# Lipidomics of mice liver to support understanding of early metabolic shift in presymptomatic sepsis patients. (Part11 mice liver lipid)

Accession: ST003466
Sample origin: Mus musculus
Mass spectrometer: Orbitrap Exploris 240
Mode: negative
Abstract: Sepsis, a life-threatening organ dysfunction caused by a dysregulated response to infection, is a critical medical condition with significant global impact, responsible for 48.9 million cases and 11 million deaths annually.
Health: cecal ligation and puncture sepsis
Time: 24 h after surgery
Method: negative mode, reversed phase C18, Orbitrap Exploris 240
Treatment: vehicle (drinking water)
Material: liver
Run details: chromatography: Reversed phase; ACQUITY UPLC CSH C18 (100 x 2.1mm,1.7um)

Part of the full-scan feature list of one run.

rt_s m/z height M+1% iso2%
180 505.172 9.5e4 - -
180 289.938 8.5e4 - -
180 486.159 8.0e4 - -
181 492.194 4.6e5 29 31
181 445.275 3.7e5 30 -
181 393.277 2.4e5 21 35
181 502.223 2.0e5 37 -
181 320.886 1.3e5 - -
181 713.094 1.3e5 - -
181 517.277 1.1e5 - -
181 322.887 9.5e4 - -
181 437.284 8.1e4 - -
181 541.256 7.7e4 - -
181 781.080 7.4e4 41 -
181 610.390 4.8e5 51 12
181 421.226 4.1e5 22 -
181 426.103 3.8e5 19 71
181 677.424 3.6e5 40 12
181 627.442 2.8e5 36 -
181 389.212 2.8e5 20 -
181 476.085 2.1e5 16 64
181 420.068 2.0e5 23 -
181 651.123 1.9e5 30 -
181 583.136 1.8e5 - -
181 440.155 1.7e5 31 57
181 391.096 1.6e5 25 79
181 277.184 1.5e5 - -
181 400.155 1.4e5 21 -
181 389.099 1.4e5 - -
181 887.658 1.3e5 57 -
181 397.138 1.3e5 33 -
181 703.476 1.3e5 46 -
181 747.225 1.2e5 - -
181 436.132 1.1e5 - -
181 291.200 1.1e5 - -
181 837.676 1.1e5 - -
181 515.148 1.0e5 - -
181 308.935 9.9e4 - -
181 505.053 9.9e4 - -
181 645.102 9.3e4 - -
181 417.118 9.0e4 - -
181 431.259 8.8e4 - -
181 353.163 8.7e4 - -
181 745.227 8.5e4 36 -
181 461.214 8.4e4 - -
181 446.160 8.3e4 - -
181 599.447 8.2e4 46 -
181 727.406 8.0e4 - -
181 414.118 7.9e4 - -
181 636.338 7.8e4 - -
181 556.252 7.6e4 - -
181 913.711 7.5e4 71 -
182 255.233 3.8e5 14 -
182 641.107 1.6e5 53 -
182 221.889 8.3e4 - -
182 219.892 7.9e4 - -
183 362.874 7.4e4 - -
183 384.161 3.9e5 31 -
185 207.837 8.7e4 - -
185 205.840 8.2e4 - -
185 725.122 4.5e5 56 39
185 299.002 2.3e5 - -
185 341.049 2.1e5 - -
185 257.819 9.5e4 - -
185 252.997 8.4e4 - -
187 520.139 3.6e5 - -
187 483.169 2.9e5 - -
187 595.101 2.6e5 - -
187 596.101 1.6e5 59 -
187 519.146 9.9e4 - -
187 505.172 9.8e4 - -
187 739.109 1.2e5 - -
187 655.068 8.2e4 126 -
188 745.122 2.5e5 47 -
188 772.454 2.1e5 58 -
188 535.181 1.9e5 - -
188 310.870 1.7e5 - -
188 316.887 1.7e5 - -
188 457.297 1.5e5 22 -
188 632.181 1.4e5 - -
188 519.186 1.2e5 - -
188 625.125 9.3e4 - -
188 762.428 9.2e4 - -
188 397.168 9.0e4 - -
188 859.569 8.7e4 - -
188 531.182 8.5e4 - -
188 532.182 7.9e4 - -
189 277.184 4.9e5 17 -
189 677.139 4.5e5 23 -
189 709.520 4.4e5 45 -
189 310.931 4.4e5 - -
189 265.148 4.2e5 - -
189 609.152 3.9e5 31 -
189 248.900 3.8e5 - -
189 291.200 3.8e5 21 -
189 739.567 3.7e5 39 -
189 541.165 3.6e5 29 -
189 843.490 3.3e5 41 47
189 415.115 2.7e5 20 108
189 203.087 2.6e5 - -
189 781.557 2.6e5 47 39
189 841.488 2.6e5 - -
189 807.576 2.5e5 - -
189 603.228 2.5e5 39 -
189 293.179 2.5e5 - -
189 305.216 2.4e5 - -
189 840.488 2.4e5 - -
189 343.994 2.4e5 - -
189 842.490 2.3e5 - -
189 429.179 2.3e5 - -
189 1470.183 2.2e5 120 52
189 309.174 2.1e5 - -
189 419.110 2.0e5 37 47
189 790.585 1.9e5 - -
189 403.306 1.9e5 - -
189 839.483 1.9e5 - -
189 446.845 1.8e5 - -
189 837.490 1.8e5 - -
189 845.402 1.8e5 42 -
189 759.504 1.7e5 43 -
189 913.389 1.7e5 62 -
189 353.200 1.6e5 - -
189 1005.499 1.6e5 - -
189 491.359 1.6e5 35 -
189 525.187 1.6e5 33 -
189 446.906 1.5e5 - -
189 248.960 1.5e5 - -
189 203.074 1.5e5 - -
189 494.190 1.5e5 - -
189 487.322 1.5e5 25 -
189 516.186 1.5e5 - -
189 612.315 1.5e5 - -
189 671.214 1.5e5 - -
189 231.931 1.5e5 - -
189 472.176 1.5e5 - -
189 693.113 1.4e5 - -
189 529.183 1.4e5 - -
189 729.454 1.3e5 53 -
189 1081.905 1.3e5 - -
189 201.071 1.3e5 - -
189 738.473 1.3e5 - -
189 514.832 1.3e5 - -
189 411.206 1.2e5 - -
189 479.193 1.2e5 - -
189 379.179 1.2e5 - -
189 337.205 1.2e5 - -
189 593.174 1.2e5 - -
189 514.893 1.2e5 - -
189 440.223 1.2e5 - -
189 431.174 1.1e5 - -
189 456.862 1.1e5 - -
189 777.415 1.1e5 - -
189 780.520 1.1e5 - -
189 646.426 1.1e5 49 -
189 518.188 1.0e5 - -
189 319.231 9.8e4 - -
189 639.557 9.8e4 - -
189 533.181 9.8e4 - -
189 615.169 9.8e4 - -
189 807.096 9.5e4 - -
189 394.891 9.5e4 - -
189 700.169 8.8e4 48 -
189 662.422 8.5e4 - -
189 936.419 7.7e4 - -
189 349.236 7.6e4 - -
189 452.862 7.6e4 - -
189 459.128 7.4e4 - -
189 492.194 4.7e5 - -
189 378.918 3.6e5 - -
189 570.211 2.3e5 36 -
189 857.462 2.2e5 - -
189 759.538 1.8e5 65 -
189 811.571 1.4e5 43 -
189 665.427 1.4e5 45 -
189 226.966 1.3e5 - -
189 384.875 1.1e5 - -
189 517.186 1.0e5 - -
189 299.026 9.0e4 - -
189 204.957 8.4e4 - -
189 534.182 8.2e4 - -
189 627.124 8.1e4 - -
189 639.403 7.4e4 - -
190 443.223 3.6e5 27 -
190 859.459 3.4e5 62 77
190 493.206 3.3e5 24 -
190 442.090 2.1e5 25 90
190 858.463 1.9e5 - -
190 671.095 1.6e5 69 51
190 415.228 1.4e5 - -
190 378.858 1.4e5 - -
190 679.473 1.2e5 43 -
190 308.907 9.2e4 - -
190 856.464 8.8e4 - -
190 863.456 8.5e4 - -
190 328.880 8.4e4 - -
190 426.171 8.1e4 - -
190 480.170 7.9e4 - -
190 373.045 2.4e5 34 26
190 400.147 1.9e5 25 26
190 452.119 7.9e4 - -
